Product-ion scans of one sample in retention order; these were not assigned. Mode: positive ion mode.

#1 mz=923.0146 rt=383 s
m/e,relative abundance
215.198,113
235.980,80
247.933,264
249.928,157
250.910,157
251.925,93
277.960,102
297.933,126
298.917,115
319.928,143
321.928,157
337.106,124
339.940,121
342.916,113
366.133,74
377.029,74
424.838,80
453.943,261
543.953,96
565.961,384
605.143,80
677.969,442
789.987,832
790.964,137
807.861,82
831.531,102
921.453,110
923.008,999

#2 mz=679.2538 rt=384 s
m/e,relative abundance
121.090,25
243.094,38
244.894,28
256.124,26
284.887,25
300.775,33
319.038,22
320.012,25
337.011,36
337.045,22
337.072,25
337.108,473
338.108,127
339.106,44
340.120,22
341.089,24
361.239,36
365.135,999
366.145,176
367.151,26
377.172,25
394.771,29
499.339,25
538.993,26
582.031,24
632.651,23
677.410,35
677.471,22

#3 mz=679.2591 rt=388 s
m/e,relative abundance
115.958,20
117.090,21
157.021,21
208.851,28
233.164,24
263.181,25
337.036,22
337.104,521
337.829,23
338.110,91
339.105,37
361.260,20
365.072,38
365.136,999
366.142,195
366.886,32
369.010,32
458.821,22
487.940,22
507.044,23
591.063,26
677.409,60

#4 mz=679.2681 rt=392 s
m/e,relative abundance
185.135,24
202.952,33
233.085,30
284.879,31
296.889,35
307.192,23
312.872,38
337.102,420
338.009,23
338.106,109
340.849,28
361.232,23
362.838,26
365.045,34
365.136,999
366.099,27
366.139,442
367.141,35
391.986,23
501.080,23
518.797,25
597.939,24
599.031,35
607.045,24
619.038,24
631.402,23
676.464,37
677.420,53

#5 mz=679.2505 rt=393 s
m/e,relative abundance
244.105,28
262.923,41
335.223,22
337.036,21
337.105,656
337.193,33
338.107,134
347.655,22
350.207,24
354.866,21
364.309,30
364.444,45
365.067,31
365.137,999
366.097,41
366.137,290
366.269,45
367.138,22
368.949,24
403.068,49
434.963,31
483.076,37
485.095,30
544.770,26
606.925,26
653.656,31
677.397,51
677.443,28

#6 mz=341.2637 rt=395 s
m/e,relative abundance
86.060,40
87.101,35
105.034,312
143.939,30
149.055,29
163.076,999
164.069,61
164.923,30
244.943,55
246.890,30
263.074,24
264.897,47
292.892,40
324.814,26
339.050,34
339.112,460
341.266,283

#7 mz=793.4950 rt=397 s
m/e,relative abundance
139.071,103
262.906,72
299.156,96
334.414,90
339.343,117
364.848,79
365.136,79
376.851,96
382.825,117
382.878,96
415.043,79
419.147,79
485.276,86
490.767,76
496.819,100
542.699,83
571.762,93
574.883,79
590.083,86
689.441,121
690.466,76
700.075,90
712.983,114
747.484,158
789.540,241
790.542,79
790.976,83
793.484,999

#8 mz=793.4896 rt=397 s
m/e,relative abundance
87.048,49
242.903,53
268.927,59
307.888,67
337.108,171
339.251,41
353.044,43
358.188,45
358.828,61
365.136,41
371.044,45
382.864,156
398.838,53
414.796,53
416.810,59
468.838,55
469.010,41
472.923,45
524.714,45
532.347,45
560.727,43
601.390,43
701.503,49
711.646,55
747.492,83
748.514,61
790.596,49
793.489,999

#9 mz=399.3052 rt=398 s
m/e,relative abundance
85.100,79
197.004,79
209.117,85
247.238,115
255.028,53
258.883,53
259.046,99
283.008,99
299.080,56
300.848,53
315.816,79
337.110,62
338.109,59
350.857,108
358.230,79
378.791,89
399.308,999

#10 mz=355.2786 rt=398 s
m/e,relative abundance
79.021,69
111.063,81
142.949,64
149.097,74
173.011,66
175.132,51
190.168,66
225.210,86
239.090,53
256.882,76
260.910,69
304.245,48
308.825,51
313.296,46
317.934,76
331.293,203
334.919,53
335.038,58
338.348,41
353.266,64
355.284,999

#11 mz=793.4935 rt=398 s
m/e,relative abundance
87.042,46
164.919,36
165.168,52
200.846,34
221.140,59
233.157,37
233.989,33
266.868,34
284.879,46
285.065,34
337.114,65
338.096,34
365.133,33
372.879,34
384.858,37
404.819,50
444.956,34
568.193,47
626.899,46
631.406,87
696.939,41
699.005,37
747.498,136
748.492,169
749.470,36
789.541,50
791.614,36
793.487,999

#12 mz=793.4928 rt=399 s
m/e,relative abundance
164.928,84
173.910,40
294.789,40
296.885,37
306.857,37
322.829,47
338.115,35
355.922,37
365.124,54
393.027,61
396.790,46
463.198,37
526.977,53
572.704,39
591.342,47
635.261,42
689.440,54
697.048,37
701.511,37
745.738,44
747.478,124
750.510,37
761.984,47
769.926,54
789.738,39
790.584,51
791.572,77
793.491,999

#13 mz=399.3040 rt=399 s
m/e,relative abundance
95.045,55
142.928,57
142.950,49
149.061,42
150.015,32
163.073,33
167.032,28
180.910,62
199.065,35
204.768,59
215.016,64
270.929,30
271.154,35
300.886,32
337.092,40
338.092,60
339.227,40
376.144,32
376.904,33
397.297,27
399.308,999

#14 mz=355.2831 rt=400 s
m/e,relative abundance
105.033,66
113.080,53
121.067,106
142.953,97
194.993,44
221.863,64
231.141,49
256.928,38
274.890,44
293.260,35
314.300,47
331.304,38
334.855,40
355.280,999

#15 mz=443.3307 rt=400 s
m/e,relative abundance
101.067,47
136.932,51
163.074,100
196.997,42
197.065,44
202.051,60
232.870,40
233.164,47
304.834,47
319.086,60
323.912,64
324.889,51
338.300,58
346.071,58
351.819,40
399.256,53
421.872,47
423.205,35
423.383,71
432.095,47
440.964,38
443.334,999

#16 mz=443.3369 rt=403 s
m/e,relative abundance
135.005,68
142.948,87
145.102,62
148.941,68
163.071,234
164.937,121
228.823,76
266.803,59
291.186,59
303.105,56
374.231,51
389.163,59
406.850,79
441.136,59
441.217,59
443.335,999

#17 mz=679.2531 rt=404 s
m/e,relative abundance
111.020,26
177.031,23
189.162,22
203.157,29
243.974,24
276.979,28
337.043,41
337.104,829
338.077,25
338.114,105
338.362,40
339.107,30
365.032,23
365.134,999
365.223,22
365.860,26
366.138,299
367.151,56
382.865,33
418.771,22
469.350,21
485.116,21
488.416,27
521.174,27
558.778,23
581.241,27
604.808,28
677.418,37

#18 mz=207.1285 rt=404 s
m/e,relative abundance
83.059,129
84.957,370
148.089,999
165.112,862
166.081,218
166.097,250

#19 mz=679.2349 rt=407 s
m/e,relative abundance
166.094,49
189.109,41
220.175,29
306.873,37
337.106,564
337.681,50
338.103,134
339.089,26
365.030,41
365.075,78
365.138,999
366.139,436
367.123,70
367.289,38
390.812,22
429.094,25
434.083,37
451.789,34
469.246,24
476.424,33
485.087,51
492.089,33
494.778,29
525.774,26
580.999,33
592.778,25
677.405,64

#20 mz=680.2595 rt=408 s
m/e,relative abundance
164.936,39
180.993,24
192.938,29
195.101,24
337.049,42
337.105,624
338.106,99
339.104,38
364.953,24
365.136,999
366.138,218
367.151,30
484.801,28
496.300,22
615.575,24
642.003,20
677.419,50
678.421,20

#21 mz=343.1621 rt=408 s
m/e,relative abundance
98.990,21
105.034,141
106.035,55
163.036,21
163.076,999
164.035,25
164.077,138
164.928,30
234.905,39
262.887,31
266.891,21
341.221,25
341.263,21

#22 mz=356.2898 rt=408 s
m/e,relative abundance
122.032,279
163.076,440
172.954,258
191.080,204
225.115,258
244.874,215
284.869,301
313.291,172
331.304,752
332.311,430
338.347,268
343.914,236
350.284,226
352.989,172
354.321,204
354.778,290
356.289,999

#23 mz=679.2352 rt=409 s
m/e,relative abundance
142.947,24
149.058,33
163.069,30
227.792,29
262.834,20
262.882,26
308.870,29
337.105,469
338.107,64
365.137,999
365.206,23
366.139,214
367.144,69
485.072,24
544.178,26
626.021,21
677.403,64

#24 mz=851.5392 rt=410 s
m/e,relative abundance
158.986,57
164.964,69
176.937,52
203.120,50
251.131,74
291.170,57
348.697,109
364.816,55
378.934,50
398.794,50
436.737,59
509.155,59
523.161,69
638.641,50
660.857,47
749.508,52
754.953,59
785.051,47
805.528,92
807.986,50
808.814,57
808.931,82
810.989,47
812.159,47
823.543,107
839.388,59
847.579,50
851.534,999

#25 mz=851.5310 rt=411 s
m/e,relative abundance
164.932,100
203.132,89
247.011,59
283.936,48
290.178,57
311.292,43
337.065,46
337.106,78
361.161,46
380.845,43
391.771,41
429.797,44
534.853,48
614.067,46
657.094,59
661.006,59
705.481,85
711.705,41
754.986,50
777.496,111
781.004,44
786.974,43
805.530,231
806.540,102
808.011,61
847.565,54
848.589,200
851.534,999

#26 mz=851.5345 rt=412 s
m/e,relative abundance
124.936,26
145.088,27
204.137,33
226.954,28
243.127,23
280.085,44
283.131,24
311.169,38
314.856,28
355.071,31
368.893,34
388.811,25
397.015,33
411.834,25
419.298,27
471.977,28
512.778,33
547.073,27
583.774,34
747.470,39
805.549,115
806.547,28
807.509,39
807.998,39
843.142,26
847.564,38
849.243,27
851.533,999

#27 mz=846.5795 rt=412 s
m/e,relative abundance
87.045,304
122.066,117
157.119,117
164.932,127
172.193,157
318.826,162
337.111,223
338.110,107
367.147,107
376.855,107
460.801,127
471.771,96
476.819,117
489.025,101
518.764,101
582.877,132
590.764,132
612.405,122
620.292,101
659.431,117
695.987,142
709.804,107
746.618,142
805.539,380
806.546,142
808.017,101
823.066,107
846.576,999

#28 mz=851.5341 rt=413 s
m/e,relative abundance
87.045,32
266.867,28
337.101,61
338.094,28
351.153,38
384.843,48
404.847,32
408.800,26
415.227,26
417.765,27
440.868,33
491.028,36
502.738,29
509.362,26
581.791,38
653.342,26
654.987,26
655.365,26
687.216,32
755.027,34
773.842,32
805.534,101
806.524,65
807.998,45
810.000,41
847.593,29
848.589,60
851.540,999

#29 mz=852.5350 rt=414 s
m/e,relative abundance
87.041,132
164.926,140
215.029,191
239.122,140
274.053,220
277.101,206
286.996,154
337.108,184
372.835,147
420.258,140
501.234,125
540.904,125
557.032,213
647.390,140
650.892,176
702.471,147
708.765,242
747.488,118
748.311,118
758.710,125
805.516,118
807.998,389
808.526,176
809.992,191
840.734,198
850.039,257
852.539,999

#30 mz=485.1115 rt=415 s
m/e,relative abundance
164.938,71
179.969,100
204.916,71
216.163,81
228.201,68
284.184,71
285.036,68
290.911,103
292.821,52
299.076,107
301.058,87
302.832,58
337.099,68
352.082,100
354.772,68
382.863,74
389.192,74
408.848,65
420.837,52
463.949,87
482.778,65
485.106,999

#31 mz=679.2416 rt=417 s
m/e,relative abundance
80.040,21
164.932,24
166.052,22
170.941,40
243.091,22
244.147,32
262.914,23
274.904,22
279.953,35
319.067,26
329.148,29
332.711,41
337.105,645
338.106,45
339.109,50
342.715,24
365.137,999
366.139,243
368.303,24
386.169,29
561.272,35
638.386,28
649.014,28
677.186,23
677.434,51
677.589,28

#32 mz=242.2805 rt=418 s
m/e,relative abundance
83.083,999
85.102,410
127.146,339
142.945,999
160.955,446
166.989,321
190.968,286
193.141,464
213.972,767
223.059,410

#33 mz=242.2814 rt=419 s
m/e,relative abundance
142.948,999
160.935,212
175.033,203
198.168,195
199.051,265
203.892,292
212.925,292
223.134,248

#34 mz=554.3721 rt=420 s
m/e,relative abundance
115.964,94
124.043,57
124.938,67
159.030,47
175.134,92
175.988,57
186.128,67
200.964,52
214.918,87
250.887,47
288.873,67
337.105,548
457.007,50
469.497,59
497.018,59
503.705,47
518.788,40
528.969,47
536.208,40
537.421,55
551.646,84
552.467,64
554.377,999

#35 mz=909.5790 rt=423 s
m/e,relative abundance
193.014,66
262.913,106
284.902,76
306.866,70
309.195,80
339.112,63
358.830,80
378.847,100
437.957,116
466.829,76
532.737,120
577.013,100
599.030,66
639.799,63
677.049,76
691.196,80
710.930,70
725.065,70
806.180,106
821.933,123
842.110,113
863.607,86
864.557,149
896.246,83
905.625,176
906.655,93
907.638,106
909.577,999

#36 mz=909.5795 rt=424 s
m/e,relative abundance
87.036,69
87.048,59
204.133,33
285.862,35
286.077,28
367.143,24
386.945,30
471.290,26
475.283,26
502.827,77
535.095,25
540.768,38
554.744,25
564.703,30
711.303,29
747.490,28
806.710,46
818.599,36
824.503,28
851.558,29
863.571,120
864.574,100
905.632,80
906.578,25
906.623,60
907.275,28
907.584,41
909.575,999

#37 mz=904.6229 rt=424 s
m/e,relative abundance
87.046,700
121.032,146
133.096,140
142.949,140
233.079,140
266.892,172
268.170,115
335.175,159
337.114,267
369.015,115
380.823,299
448.804,121
449.794,115
459.249,153
460.775,210
486.762,146
504.938,134
550.217,127
577.030,127
591.218,134
652.316,121
722.279,127
736.196,146
784.866,172
804.900,121
843.071,121
863.585,115
904.622,999

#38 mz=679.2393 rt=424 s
m/e,relative abundance
288.854,23
289.797,27
291.092,24
335.024,25
337.105,390
338.110,99
364.847,25
365.137,999
365.250,28
366.072,22
366.137,215
367.128,50
382.876,24
436.110,27
462.780,21
677.394,24
677.425,28

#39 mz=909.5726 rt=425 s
m/e,relative abundance
145.083,17
164.079,23
167.067,18
190.007,22
254.894,20
261.161,25
295.187,18
337.094,18
386.841,20
399.073,20
412.196,20
476.761,21
496.200,24
612.964,31
685.140,20
805.534,24
816.411,20
821.448,22
857.072,29
861.980,19
863.591,68
865.568,20
905.625,147
906.605,26
906.899,18
907.661,19
907.712,18
909.577,999

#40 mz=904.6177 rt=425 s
m/e,relative abundance
87.043,879
105.033,172
185.057,241
203.124,224
236.833,284
271.006,190
304.865,198
320.222,190
324.829,224
329.279,190
355.274,190
371.000,198
451.018,172
468.723,181
554.890,293
566.727,172
674.890,233
729.924,190
747.464,190
821.563,207
837.822,198
861.873,190
863.552,250
864.606,172
864.700,190
865.023,241
893.232,172
904.617,999

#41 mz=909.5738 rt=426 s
m/e,relative abundance
143.949,32
198.913,36
205.120,33
304.870,28
337.112,36
356.216,37
365.138,30
366.142,61
410.860,49
420.909,28
480.860,46
515.330,31
518.299,31
548.380,31
575.352,46
662.869,36
689.441,36
718.738,40
805.494,37
863.581,110
864.564,43
905.618,54
905.677,38
906.635,42
906.691,30
907.592,37
907.713,30
909.576,999

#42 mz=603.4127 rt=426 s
m/e,relative abundance
90.879,134
131.029,111
142.950,64
164.934,87
234.078,74
258.158,64
266.870,80
267.117,90
278.011,84
306.031,77
307.106,60
329.886,87
336.932,67
337.091,124
365.138,154
381.304,77
404.824,80
420.158,74
505.265,60
509.284,60
539.776,64
543.320,54
567.288,54
600.445,60
600.495,64
601.331,90
603.407,999

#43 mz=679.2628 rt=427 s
m/e,relative abundance
158.924,21
163.073,26
164.929,32
175.131,24
215.004,24
262.907,23
284.892,21
311.295,26
337.020,21
337.105,537
338.111,103
339.105,38
362.832,20
365.138,999
366.149,131
367.138,39
395.336,35
463.038,33
471.147,22
482.758,26
485.089,30
485.878,20
489.075,27
604.923,24
629.917,33
636.185,24
654.038,33
677.393,45

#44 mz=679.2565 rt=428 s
m/e,relative abundance
262.910,21
271.171,21
337.103,469
338.104,126
365.135,999
366.137,193
367.143,59
382.866,34
506.490,26
578.029,22
637.269,21
677.406,47

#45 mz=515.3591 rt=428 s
m/e,relative abundance
117.090,56
119.050,68
137.132,74
189.936,56
214.972,74
239.154,59
256.266,59
272.127,65
307.113,74
312.975,59
314.855,48
337.117,134
346.839,68
359.233,51
365.137,113
376.976,54
381.090,125
416.113,54
417.230,83
419.217,89
436.820,56
455.873,89
475.266,98
494.087,56
512.306,104
512.370,56
512.517,80
515.356,999

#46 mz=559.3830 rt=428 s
m/e,relative abundance
117.090,63
118.970,58
149.058,63
164.922,53
244.893,106
280.912,41
308.798,43
319.228,58
338.106,106
380.855,51
400.875,48
428.780,39
431.283,48
450.967,53
521.369,48
556.533,46
557.394,39
559.382,999

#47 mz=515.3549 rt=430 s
m/e,relative abundance
124.936,59
142.946,69
172.072,55
176.959,62
204.922,55
251.049,52
252.871,40
270.241,64
308.111,47
320.815,59
337.108,74
360.878,89
397.137,55
399.217,40
431.911,84
510.607,40
513.327,47
515.354,999

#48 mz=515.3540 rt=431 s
m/e,relative abundance
105.069,43
117.053,74
126.055,57
177.107,40
185.124,57
230.979,36
244.139,40
288.858,45
304.279,81
337.103,108
338.262,47
363.175,36
421.028,53
443.031,36
455.487,70
457.348,34
475.301,53
515.354,999

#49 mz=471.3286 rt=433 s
m/e,relative abundance
123.089,46
124.931,31
132.987,45
142.945,45
161.134,48
164.931,52
180.062,68
189.002,41
189.054,39
214.982,35
251.045,110
261.107,60
290.883,43
307.101,31
330.809,48
351.205,39
363.162,46
377.225,43
390.055,46
423.220,48
469.247,52
469.305,99
469.426,33
471.326,999

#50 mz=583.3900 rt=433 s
m/e,relative abundance
89.058,56
117.092,54
125.133,52
135.099,59
175.139,63
242.290,50
244.907,56
258.868,65
267.158,70
274.168,67
289.933,52
302.172,70
304.880,63
306.872,50
315.312,54
338.113,72
366.141,63
371.238,52
390.796,50
406.805,72
466.452,52
485.164,61
485.262,52
490.841,56
580.408,56
581.196,61
581.408,54
583.393,999

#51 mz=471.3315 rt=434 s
m/e,relative abundance
142.949,42
158.907,33
171.017,46
175.025,81
239.072,59
252.028,44
307.108,68
308.089,34
326.848,36
334.797,26
337.112,26
337.230,28
356.818,31
363.175,135
368.358,29
371.031,47
371.090,39
373.181,44
387.134,36
408.120,34
419.226,47
433.157,37
451.052,33
469.264,31
469.316,86
469.351,42
471.333,999

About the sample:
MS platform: maXis
Run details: run type: blank
Title: Danone fermentation study
MassIVE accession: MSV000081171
